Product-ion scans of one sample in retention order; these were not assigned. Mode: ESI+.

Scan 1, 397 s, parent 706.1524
* 100.077 = 5
* 117.088 = 13
* 175.130 = 10
* 177.120 = 5
* 248.165 = 5
* 322.216 = 6
* 326.305 = 5
* 337.105 = 7
* 365.139 = 100
* 366.139 = 15
* 446.251 = 5
* 702.551 = 8
* 703.518 = 7
* 706.150 = 70

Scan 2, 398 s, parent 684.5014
* 87.039 = 16
* 101.092 = 23
* 108.082 = 43
* 115.071 = 33
* 117.087 = 35
* 137.103 = 21
* 157.118 = 19
* 175.132 = 100
* 195.146 = 25
* 204.150 = 17
* 233.174 = 35
* 337.109 = 21
* 338.101 = 15
* 681.446 = 16

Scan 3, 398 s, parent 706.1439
* 101.094 = 7
* 155.074 = 7
* 186.124 = 11
* 233.180 = 8
* 283.259 = 7
* 307.712 = 9
* 308.731 = 7
* 365.078 = 8
* 365.135 = 100
* 366.143 = 12
* 496.329 = 8
* 563.375 = 7
* 704.159 = 10
* 706.151 = 72

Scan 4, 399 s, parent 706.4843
* 162.102 = 6
* 267.168 = 8
* 337.103 = 11
* 365.135 = 100
* 365.195 = 5
* 366.140 = 15
* 367.164 = 5
* 402.923 = 7
* 467.307 = 6
* 505.349 = 8
* 703.503 = 5
* 704.497 = 8
* 704.682 = 6
* 706.482 = 53

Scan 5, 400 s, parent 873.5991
* 115.066 = 8
* 157.100 = 8
* 159.063 = 9
* 309.275 = 9
* 447.291 = 8
* 489.360 = 9
* 505.359 = 9
* 641.437 = 8
* 713.366 = 7
* 791.643 = 8
* 869.658 = 12
* 870.652 = 15
* 871.120 = 9
* 873.602 = 100

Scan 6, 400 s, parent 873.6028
* 117.090 = 6
* 159.140 = 4
* 175.133 = 10
* 186.122 = 4
* 261.132 = 5
* 273.190 = 8
* 362.256 = 4
* 495.324 = 4
* 495.830 = 4
* 621.426 = 5
* 693.995 = 5
* 853.709 = 4
* 871.659 = 5
* 873.599 = 100

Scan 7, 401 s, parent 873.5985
* 101.091 = 4
* 215.149 = 3
* 331.225 = 2
* 505.336 = 2
* 621.417 = 3
* 737.496 = 4
* 737.964 = 2
* 851.646 = 3
* 853.580 = 3
* 869.670 = 3
* 870.125 = 5
* 871.126 = 11
* 871.636 = 8
* 873.601 = 100

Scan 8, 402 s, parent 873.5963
* 175.131 = 4
* 186.124 = 6
* 215.135 = 4
* 302.713 = 2
* 331.217 = 2
* 447.279 = 3
* 593.226 = 2
* 621.418 = 4
* 737.503 = 3
* 869.606 = 2
* 870.607 = 3
* 871.128 = 15
* 871.626 = 13
* 873.601 = 100

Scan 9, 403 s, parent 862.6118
* 99.077 = 44
* 117.088 = 85
* 175.132 = 80
* 186.123 = 100
* 215.141 = 60
* 233.173 = 70
* 244.162 = 63
* 302.210 = 80
* 389.248 = 55
* 505.330 = 44
* 563.376 = 38
* 679.462 = 42
* 737.507 = 35
* 859.075 = 61

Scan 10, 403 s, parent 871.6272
* 101.069 = 24
* 215.165 = 34
* 233.173 = 49
* 331.234 = 24
* 503.313 = 24
* 559.490 = 24
* 622.410 = 25
* 679.460 = 34
* 737.496 = 25
* 795.559 = 34
* 863.101 = 33
* 867.558 = 23
* 869.615 = 32
* 871.628 = 100

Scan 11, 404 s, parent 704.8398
* 99.076 = 11
* 157.122 = 10
* 166.128 = 10
* 193.774 = 11
* 206.153 = 8
* 291.267 = 8
* 299.152 = 9
* 309.864 = 8
* 365.138 = 100
* 366.135 = 12
* 496.325 = 10
* 563.374 = 9
* 621.425 = 14
* 701.529 = 8

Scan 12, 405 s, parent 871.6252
* 117.087 = 20
* 186.116 = 17
* 193.086 = 14
* 389.242 = 26
* 428.314 = 18
* 447.294 = 18
* 470.788 = 15
* 549.489 = 15
* 563.366 = 19
* 621.412 = 17
* 677.444 = 17
* 737.503 = 29
* 795.549 = 19
* 871.621 = 100

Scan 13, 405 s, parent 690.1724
* 99.077 = 32
* 108.083 = 100
* 115.069 = 41
* 117.087 = 41
* 137.102 = 23
* 157.121 = 22
* 166.125 = 42
* 175.133 = 46
* 195.145 = 23
* 195.801 = 21
* 204.153 = 23
* 233.173 = 46
* 291.210 = 20
* 505.337 = 19

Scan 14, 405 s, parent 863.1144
* 99.076 = 40
* 101.092 = 38
* 186.122 = 66
* 215.145 = 58
* 233.173 = 45
* 244.164 = 100
* 273.187 = 49
* 302.208 = 81
* 331.233 = 49
* 389.256 = 43
* 447.293 = 42
* 505.331 = 35
* 679.457 = 37
* 737.491 = 36

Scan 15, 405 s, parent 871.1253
* 157.117 = 39
* 159.138 = 20
* 175.133 = 55
* 244.164 = 22
* 311.215 = 18
* 342.955 = 19
* 485.587 = 18
* 505.366 = 22
* 514.880 = 21
* 621.427 = 37
* 679.466 = 35
* 795.528 = 26
* 866.320 = 21
* 871.126 = 100

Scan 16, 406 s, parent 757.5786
* 157.118 = 11
* 175.132 = 19
* 233.173 = 11
* 267.177 = 16
* 342.722 = 10
* 379.229 = 10
* 411.366 = 11
* 438.290 = 19
* 467.322 = 11
* 563.374 = 10
* 669.515 = 10
* 737.491 = 16
* 755.595 = 13
* 757.577 = 100

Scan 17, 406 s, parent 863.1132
* 117.089 = 69
* 157.120 = 40
* 175.131 = 77
* 186.123 = 83
* 215.142 = 85
* 233.175 = 64
* 244.163 = 68
* 273.185 = 100
* 302.210 = 90
* 331.224 = 69
* 447.296 = 44
* 505.337 = 46
* 621.419 = 50
* 853.590 = 39

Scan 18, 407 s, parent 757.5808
* 186.124 = 10
* 228.203 = 6
* 267.172 = 8
* 283.260 = 8
* 351.232 = 10
* 408.261 = 8
* 445.235 = 8
* 496.332 = 6
* 558.519 = 6
* 641.444 = 6
* 641.946 = 6
* 706.479 = 7
* 738.529 = 6
* 757.583 = 100

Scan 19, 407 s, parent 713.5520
* 137.110 = 10
* 175.131 = 15
* 215.142 = 10
* 233.174 = 11
* 291.151 = 12
* 427.269 = 8
* 582.408 = 10
* 616.160 = 8
* 679.466 = 9
* 710.134 = 21
* 710.492 = 23
* 711.470 = 22
* 711.812 = 10
* 713.555 = 100

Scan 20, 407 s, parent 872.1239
* 117.083 = 45
* 175.129 = 44
* 207.038 = 44
* 303.209 = 42
* 332.225 = 40
* 447.291 = 42
* 505.329 = 58
* 549.484 = 44
* 679.460 = 59
* 737.489 = 100
* 799.287 = 41
* 869.771 = 51
* 870.608 = 40
* 872.120 = 73

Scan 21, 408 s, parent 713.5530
* 101.089 = 12
* 117.086 = 22
* 175.130 = 13
* 273.189 = 7
* 291.226 = 7
* 337.102 = 7
* 447.295 = 13
* 465.336 = 7
* 710.137 = 13
* 710.479 = 10
* 710.799 = 13
* 711.141 = 15
* 711.574 = 14
* 713.555 = 100

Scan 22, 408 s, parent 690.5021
* 101.093 = 37
* 108.081 = 49
* 117.087 = 88
* 137.103 = 100
* 166.126 = 79
* 175.133 = 66
* 176.139 = 36
* 186.124 = 47
* 195.147 = 39
* 233.176 = 51
* 273.187 = 54
* 389.253 = 42
* 563.379 = 52
* 621.426 = 46

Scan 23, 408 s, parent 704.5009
* 108.083 = 11
* 157.099 = 11
* 166.126 = 11
* 195.145 = 14
* 213.117 = 14
* 215.144 = 15
* 227.202 = 11
* 233.128 = 10
* 244.166 = 11
* 247.827 = 15
* 283.260 = 15
* 287.192 = 10
* 365.140 = 100
* 366.149 = 19

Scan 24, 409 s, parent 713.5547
* 117.087 = 9
* 137.106 = 10
* 157.117 = 6
* 166.128 = 6
* 563.379 = 7
* 621.425 = 10
* 679.455 = 8
* 710.142 = 10
* 710.456 = 10
* 710.806 = 18
* 711.126 = 12
* 711.580 = 17
* 711.814 = 6
* 713.555 = 100

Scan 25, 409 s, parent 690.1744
* 99.076 = 33
* 108.082 = 82
* 115.070 = 23
* 117.085 = 53
* 137.105 = 31
* 157.117 = 26
* 166.126 = 62
* 175.131 = 100
* 186.123 = 37
* 215.146 = 85
* 227.197 = 31
* 233.174 = 61
* 447.300 = 30
* 563.378 = 42

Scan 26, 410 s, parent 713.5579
* 99.077 = 8
* 117.089 = 18
* 157.103 = 9
* 175.129 = 14
* 224.167 = 7
* 233.176 = 9
* 253.870 = 7
* 679.449 = 10
* 710.460 = 11
* 710.806 = 14
* 711.143 = 14
* 711.473 = 16
* 711.574 = 22
* 713.554 = 100

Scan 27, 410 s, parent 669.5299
* 192.029 = 7
* 224.066 = 7
* 267.094 = 7
* 269.040 = 6
* 273.192 = 8
* 283.037 = 6
* 307.267 = 6
* 325.199 = 15
* 417.217 = 6
* 484.059 = 10
* 568.276 = 6
* 623.534 = 6
* 634.573 = 6
* 669.528 = 100

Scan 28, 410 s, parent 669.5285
* 79.061 = 6
* 175.124 = 5
* 208.141 = 6
* 215.126 = 5
* 353.164 = 7
* 365.141 = 9
* 501.243 = 5
* 652.623 = 5
* 665.460 = 6
* 665.975 = 5
* 667.345 = 6
* 667.509 = 5
* 667.555 = 8
* 669.529 = 100

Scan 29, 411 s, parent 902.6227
* 157.108 = 5
* 175.132 = 9
* 191.109 = 5
* 332.249 = 6
* 372.102 = 5
* 389.292 = 9
* 447.279 = 5
* 555.414 = 5
* 670.518 = 5
* 854.602 = 5
* 899.179 = 5
* 899.637 = 17
* 900.124 = 5
* 902.619 = 100

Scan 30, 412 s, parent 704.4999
* 117.089 = 17
* 203.093 = 13
* 213.118 = 20
* 215.146 = 31
* 227.201 = 11
* 273.187 = 11
* 283.272 = 15
* 328.179 = 12
* 365.137 = 100
* 366.143 = 26
* 467.318 = 15
* 496.335 = 12
* 612.019 = 12
* 704.497 = 22

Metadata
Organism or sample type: Homo sapiens
Acquired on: maXis
Sample: material: skin; clinical group: healthy
Dataset: DrugMetabolism
Keywords: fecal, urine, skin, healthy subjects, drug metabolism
